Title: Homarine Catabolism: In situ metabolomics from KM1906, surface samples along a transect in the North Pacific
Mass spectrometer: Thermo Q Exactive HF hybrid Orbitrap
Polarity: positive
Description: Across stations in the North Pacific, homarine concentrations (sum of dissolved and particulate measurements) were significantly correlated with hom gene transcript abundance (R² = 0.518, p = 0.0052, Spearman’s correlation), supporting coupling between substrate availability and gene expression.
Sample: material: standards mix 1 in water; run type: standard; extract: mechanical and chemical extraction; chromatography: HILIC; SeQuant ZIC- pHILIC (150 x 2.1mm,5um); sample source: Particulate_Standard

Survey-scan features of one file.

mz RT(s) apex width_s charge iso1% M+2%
355.055 491 4.7e4 28 - - -
122.081 491 4.3e4 9 - - -
209.154 491 4.0e4 37 - - -
107.061 491 4.0e4 6 - - -
140.143 491 3.6e4 43 - - -
160.023 491 3.5e4 34 - - -
85.077 491 2.7e4 22 - - -
144.081 491 2.7e4 28 - - -
310.044 491 2.7e4 10 - - -
169.122 491 2.7e4 18 - - -
313.996 491 2.6e4 8 - - -
366.373 491 2.6e4 7 - - -
103.796 492 5.0e4 20 - - -
84.056 492 3.0e4 15 - - -
251.223 492 3.0e4 23 - - -
104.149 492 2.8e4 19 - - -
111.067 492 2.4e4 12 - - -
120.056 493 5.3e4 14 - - -
159.017 493 4.0e4 25 - - -
114.111 493 3.9e4 38 - - -
98.985 493 3.5e4 76 - - -
95.546 493 3.0e4 9 - - -
227.200 493 2.7e4 15 - - -
149.117 493 2.6e4 20 - - -
216.095 494 5.5e4 15 - - -
170.117 494 3.4e4 43 - - -
114.066 494 3.3e4 25 - - -
358.201 494 3.2e4 28 - - -
294.206 494 3.1e4 44 - - -
262.144 494 3.0e4 10 - - -
172.152 494 2.7e4 29 - - -
112.087 494 2.7e4 20 - - -
91.051 494 2.6e4 9 - - -
167.093 494 2.5e4 15 - - -
360.180 495 4.4e4 48 - - -
419.315 495 4.2e4 40 - - -
97.065 495 3.0e4 17 - - -
70.041 495 2.5e4 14 - - -
165.071 496 9.7e4 40 - - -
290.269 496 5.6e4 96 - - -
